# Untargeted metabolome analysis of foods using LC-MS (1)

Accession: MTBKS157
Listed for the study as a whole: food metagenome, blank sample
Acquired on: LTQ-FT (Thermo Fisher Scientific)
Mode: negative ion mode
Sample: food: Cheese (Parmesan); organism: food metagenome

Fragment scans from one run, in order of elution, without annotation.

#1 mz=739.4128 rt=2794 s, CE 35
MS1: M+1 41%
722.5376 / 4
721.4830 / 23
438.3602 / 9
414.2820 / 4
397.3065 / 27
341.4202 / 100
323.3127 / 34
300.2146 / 34

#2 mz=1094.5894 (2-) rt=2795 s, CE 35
1079.6099 / 63
1077.7437 / 20
1077.0652 / 100
1073.6255 / 25
1070.7760 / 100
1063.7363 / 35
1061.9907 / 45
921.5282 / 35
886.6298 / 48
879.6313 / 42

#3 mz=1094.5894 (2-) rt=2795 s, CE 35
1079.9106 / 63
1077.3463 / 100
1073.8953 / 27
1071.7136 / 29
1070.9451 / 72
1063.5527 / 23
1062.0151 / 22
922.2506 / 27
886.8342 / 41
879.6357 / 32

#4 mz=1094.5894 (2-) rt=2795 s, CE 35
1080.4590 / 89
1078.2874 / 95
1077.5863 / 88
1074.3352 / 54
1071.8059 / 100
1071.0741 / 46
1064.5137 / 39
1062.5337 / 37
922.0215 / 41
887.3281 / 65

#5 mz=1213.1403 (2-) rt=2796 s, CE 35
1978.7521 / 100
1972.3885 / 23

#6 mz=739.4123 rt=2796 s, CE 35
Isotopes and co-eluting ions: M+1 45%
722.5859 / 4
721.4547 / 22
438.2598 / 16
397.3253 / 28
341.3693 / 100
323.2697 / 35
300.2332 / 39

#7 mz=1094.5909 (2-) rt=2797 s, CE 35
1079.9126 / 90
1077.8142 / 100
1077.0505 / 56
1073.9235 / 37
1071.7463 / 40
1070.9272 / 98
1062.0435 / 34
922.0476 / 56
887.2646 / 36
879.6393 / 37

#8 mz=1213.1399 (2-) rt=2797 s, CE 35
1971.5846 / 4
1962.4369 / 100
1952.9373 / 5
667.7427 / 7

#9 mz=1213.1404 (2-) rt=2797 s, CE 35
1960.5360 / 100
1952.8503 / 26
1946.7615 / 23
1194.9130 / 29
1117.2971 / 22
1097.7943 / 24
1079.6873 / 32
1001.5555 / 44
973.7235 / 43
416.4217 / 70

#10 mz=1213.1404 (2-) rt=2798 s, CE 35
1955.7175 / 37
1949.4196 / 42
1937.9934 / 67
1692.7687 / 100
1195.2346 / 61
1171.8132 / 51
943.4653 / 39
921.6284 / 48
591.7271 / 70
385.4052 / 46

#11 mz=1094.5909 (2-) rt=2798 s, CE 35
1080.8511 / 41
1080.1188 / 56
1078.2910 / 64
1077.5955 / 77
1074.3406 / 33
1071.3602 / 100
1062.7625 / 29
922.0001 / 38
887.7163 / 24
887.0021 / 28

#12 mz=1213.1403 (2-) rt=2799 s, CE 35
1969.9462 / 100
1388.8912 / 60
1195.5966 / 90
1194.6218 / 87
1193.6660 / 67
1169.9292 / 56
1149.1138 / 42
1097.5732 / 57
1079.9172 / 45
600.4021 / 60

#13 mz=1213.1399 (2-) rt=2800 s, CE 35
1976.3357 / 57
1802.3668 / 35
1195.5419 / 100
1106.4080 / 45
1097.6406 / 93
1043.4119 / 60
991.2408 / 39
985.4034 / 40
501.4527 / 28
460.5945 / 36

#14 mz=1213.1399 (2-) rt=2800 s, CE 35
1195.5728 / 62
1108.6949 / 19
1098.7642 / 100
1097.9554 / 49
1063.9569 / 21
995.1936 / 39
991.2157 / 25
974.2272 / 17
885.8512 / 24
722.6215 / 47

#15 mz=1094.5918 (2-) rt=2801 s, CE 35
1080.8723 / 47
1080.1262 / 43
1078.3009 / 69
1077.5568 / 73
1071.4198 / 100
1064.4208 / 26
1062.4966 / 28
922.0813 / 27
887.0773 / 36
879.5922 / 23

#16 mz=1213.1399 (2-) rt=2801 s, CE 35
1196.5331 / 27
1195.5100 / 43
1100.5820 / 18
1099.6554 / 39
1098.9243 / 100
1098.2511 / 42
1097.6082 / 39
1008.4399 / 15
984.4401 / 24
722.6545 / 17

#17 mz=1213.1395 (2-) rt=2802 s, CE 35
1995.6702 / 8
1195.6002 / 53
1099.6439 / 12
1098.6071 / 100
1096.7004 / 8
1080.6016 / 21
992.7131 / 16
869.3469 / 16
838.5342 / 11
837.5200 / 17

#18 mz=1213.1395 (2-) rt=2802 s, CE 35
1997.8782 / 66
1195.5852 / 20
1194.5400 / 32
1098.5508 / 37
1097.3741 / 100
1079.7919 / 13
984.6785 / 12
772.5300 / 10
722.4375 / 12
721.4592 / 23

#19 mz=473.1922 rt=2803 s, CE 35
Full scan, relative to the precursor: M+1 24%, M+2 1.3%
236.0664 / 100

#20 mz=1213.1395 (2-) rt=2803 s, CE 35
1196.5962 / 19
1195.5115 / 57
1099.5847 / 38
1098.6296 / 100
1097.5759 / 22
992.6150 / 7
991.4512 / 11
837.5350 / 10
723.3969 / 8
722.4150 / 10

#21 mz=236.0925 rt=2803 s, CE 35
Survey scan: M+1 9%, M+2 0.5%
219.1371 / 8
193.1248 / 19
191.9937 / 8
175.1629 / 3
165.0911 / 28
164.0113 / 19
147.9585 / 57
146.9042 / 43
88.9503 / 24
87.9098 / 100

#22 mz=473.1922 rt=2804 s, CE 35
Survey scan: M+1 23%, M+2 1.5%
236.0767 / 100

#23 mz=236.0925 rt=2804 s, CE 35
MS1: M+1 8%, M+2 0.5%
219.0984 / 6
193.1565 / 20
192.0560 / 6
165.0175 / 29
164.0112 / 17
148.0150 / 46
146.9893 / 38
88.8796 / 27
87.9012 / 100

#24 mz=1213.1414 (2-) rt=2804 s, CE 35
1990.3962 / 80
1980.2902 / 39
1196.5741 / 21
1195.5417 / 59
1099.5854 / 31
1098.5748 / 100
1097.6948 / 21
992.5983 / 18
984.4619 / 15
723.5504 / 13

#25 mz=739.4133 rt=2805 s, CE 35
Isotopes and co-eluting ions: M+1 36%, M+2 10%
722.4863 / 5
721.4702 / 20
438.4048 / 12
414.3484 / 5
397.2335 / 30
341.2966 / 100
323.3657 / 36
300.2331 / 42

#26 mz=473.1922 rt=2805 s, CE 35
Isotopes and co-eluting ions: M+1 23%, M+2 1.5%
430.3567 / 10
309.3594 / 9
237.0740 / 87
236.0948 / 100
163.9204 / 6

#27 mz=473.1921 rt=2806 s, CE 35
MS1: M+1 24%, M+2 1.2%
236.0466 / 100

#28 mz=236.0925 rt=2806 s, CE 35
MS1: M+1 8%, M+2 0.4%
219.2004 / 5
193.1464 / 16
192.0224 / 9
165.1015 / 24
163.9841 / 20
148.0164 / 47
146.9299 / 42
88.9281 / 25
87.9165 / 100

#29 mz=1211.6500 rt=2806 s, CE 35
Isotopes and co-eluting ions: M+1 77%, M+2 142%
1193.5283 / 46
1096.5214 / 100
1078.5878 / 11
990.4792 / 15
982.5817 / 13
836.5603 / 9
772.3192 / 4
721.5145 / 23
607.3895 / 8
477.4644 / 4

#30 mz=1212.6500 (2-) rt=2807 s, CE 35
1194.5686 / 25
1193.5154 / 46
1097.5632 / 51
1096.5535 / 100
1078.5439 / 9
991.5756 / 10
990.5442 / 16
982.4775 / 10
836.4756 / 10
721.5011 / 24

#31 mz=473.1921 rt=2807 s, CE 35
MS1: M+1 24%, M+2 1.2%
430.0233 / 9
326.1614 / 7
237.0881 / 92
236.0456 / 100
164.0222 / 11

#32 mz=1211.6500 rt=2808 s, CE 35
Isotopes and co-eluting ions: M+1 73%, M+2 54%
1193.5068 / 40
1096.5199 / 100
1078.5605 / 9
990.6290 / 17
982.7120 / 9
982.1085 / 4
836.5002 / 10
721.4429 / 20
607.3792 / 7
477.3712 / 5

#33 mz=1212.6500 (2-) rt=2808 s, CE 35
1194.5376 / 22
1193.5537 / 45
1097.6274 / 50
1096.5476 / 100
1078.5732 / 10
990.6008 / 16
982.4878 / 11
836.4637 / 11
722.5665 / 8
721.4423 / 22

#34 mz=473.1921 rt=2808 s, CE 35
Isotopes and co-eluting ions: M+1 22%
237.1036 / 100
236.0746 / 97

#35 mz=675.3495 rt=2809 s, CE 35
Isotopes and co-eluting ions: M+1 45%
560.3412 / 100
542.4229 / 52
516.3953 / 3
438.2877 / 5
358.2498 / 3
334.2429 / 11
333.2819 / 4
243.1406 / 5

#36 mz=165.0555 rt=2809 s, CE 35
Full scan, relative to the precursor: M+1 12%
146.9213 / 100

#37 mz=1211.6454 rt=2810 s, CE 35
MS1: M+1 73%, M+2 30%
1193.6816 / 40
1096.5627 / 100
1078.5507 / 8
990.6423 / 18
982.6229 / 10
836.5460 / 10
772.4324 / 4
721.4521 / 25
607.3702 / 7
477.3621 / 5

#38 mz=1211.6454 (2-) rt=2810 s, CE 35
1194.5647 / 22
1193.5719 / 43
1097.5969 / 53
1096.5280 / 100
1078.5496 / 8
991.6328 / 11
990.5952 / 13
982.6058 / 10
836.5344 / 9
721.5170 / 21

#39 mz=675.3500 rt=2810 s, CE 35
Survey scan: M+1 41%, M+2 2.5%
560.3635 / 100
542.3945 / 57
516.4209 / 4
438.2719 / 5
358.3201 / 3
334.2137 / 16
243.1168 / 4
225.1115 / 4

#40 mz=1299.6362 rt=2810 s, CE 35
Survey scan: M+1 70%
1184.5925 / 100
883.4764 / 7
786.5018 / 13

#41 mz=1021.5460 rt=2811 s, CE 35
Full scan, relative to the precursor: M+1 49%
1004.6433 / 20
1003.4968 / 28
836.5767 / 38
720.5224 / 28
623.4467 / 100
605.3029 / 5
438.4548 / 34
411.3497 / 7
397.1777 / 8
393.4446 / 5

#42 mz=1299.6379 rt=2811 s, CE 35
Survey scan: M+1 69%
1184.7275 / 100
1184.0381 / 14
883.5206 / 10
786.5632 / 14

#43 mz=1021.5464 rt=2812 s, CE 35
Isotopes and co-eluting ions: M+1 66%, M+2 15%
1004.5574 / 16
1003.5916 / 28
836.5305 / 22
720.5297 / 28
623.4395 / 100
605.5388 / 4
495.4657 / 4
438.3995 / 25
411.3095 / 7
397.2603 / 7

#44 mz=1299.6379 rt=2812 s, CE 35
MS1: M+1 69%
1185.6906 / 51
1184.5667 / 100
1166.6613 / 3
884.5621 / 4
883.4611 / 9
787.5597 / 4
786.5146 / 13

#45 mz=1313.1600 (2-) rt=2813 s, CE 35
1290.8763 / 100
1281.7471 / 5
1269.0641 / 4
1248.3469 / 81
1226.3879 / 24
1168.7434 / 5
673.3042 / 6

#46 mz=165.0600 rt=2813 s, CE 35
146.9343 / 100

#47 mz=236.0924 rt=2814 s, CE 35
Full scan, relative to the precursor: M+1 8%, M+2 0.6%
218.0823 / 8
192.0934 / 23
173.9327 / 4
164.0694 / 33
146.9909 / 77
103.0924 / 3
87.9087 / 100

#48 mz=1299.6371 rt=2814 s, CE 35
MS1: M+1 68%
1184.7201 / 100
1184.0942 / 17
1165.5853 / 5
883.5293 / 9
786.6073 / 13

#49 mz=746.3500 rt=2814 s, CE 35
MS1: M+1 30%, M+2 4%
702.3795 / 100

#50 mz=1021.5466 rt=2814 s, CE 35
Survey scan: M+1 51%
1004.5919 / 23
1003.4874 / 16
836.6151 / 26
720.4272 / 26
626.3239 / 4
623.5464 / 100
438.4063 / 23
411.3810 / 6
397.3447 / 6
367.4444 / 4

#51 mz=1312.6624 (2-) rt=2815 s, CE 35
1292.8501 / 4
1290.8955 / 100
1281.8491 / 8
1268.9565 / 7
1248.4401 / 74
1226.3707 / 27
1168.7610 / 4
673.3507 / 4

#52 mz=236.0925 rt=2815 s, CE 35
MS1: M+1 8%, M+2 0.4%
218.1125 / 5
192.1044 / 18
164.1145 / 39
147.0103 / 69
87.9713 / 100

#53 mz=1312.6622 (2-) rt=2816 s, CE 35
1290.9144 / 100
1281.9767 / 5
1269.0227 / 4
1248.4219 / 81
1239.3904 / 4
1226.3840 / 28
673.2759 / 7

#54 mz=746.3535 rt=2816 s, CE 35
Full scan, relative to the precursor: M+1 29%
702.4116 / 100
658.5030 / 3

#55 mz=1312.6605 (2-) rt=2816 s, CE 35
1291.8096 / 25
1290.9760 / 100
1282.4167 / 5
1268.9111 / 5
1249.2432 / 22
1248.4602 / 72
1227.1776 / 6
1226.4373 / 26
1208.0947 / 4
673.2750 / 6

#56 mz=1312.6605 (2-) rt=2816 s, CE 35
1290.6772 / 100
1281.6716 / 4
1268.6470 / 3
1248.7598 / 3
1248.1531 / 60
1226.1310 / 30
1168.6884 / 3
673.4277 / 5

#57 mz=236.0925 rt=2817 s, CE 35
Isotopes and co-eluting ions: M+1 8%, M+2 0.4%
218.0141 / 6
192.1341 / 24
164.0099 / 36
146.9732 / 79
118.1115 / 4
87.9872 / 100

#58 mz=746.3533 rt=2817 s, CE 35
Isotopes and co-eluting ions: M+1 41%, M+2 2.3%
702.4106 / 100
658.4675 / 3

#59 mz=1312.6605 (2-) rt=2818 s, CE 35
1908.0477 / 3
1292.6523 / 4
1290.6393 / 100
1281.6213 / 5
1268.6819 / 6
1248.1553 / 66
1226.1428 / 33
1207.4167 / 3
953.5822 / 3
673.3392 / 6

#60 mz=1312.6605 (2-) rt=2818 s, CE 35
1291.6787 / 36
1291.0349 / 100
1282.2178 / 6
1269.2479 / 5
1248.7374 / 81
1239.9553 / 3
1227.2780 / 7
1226.5466 / 36
1168.7893 / 4
673.3454 / 4
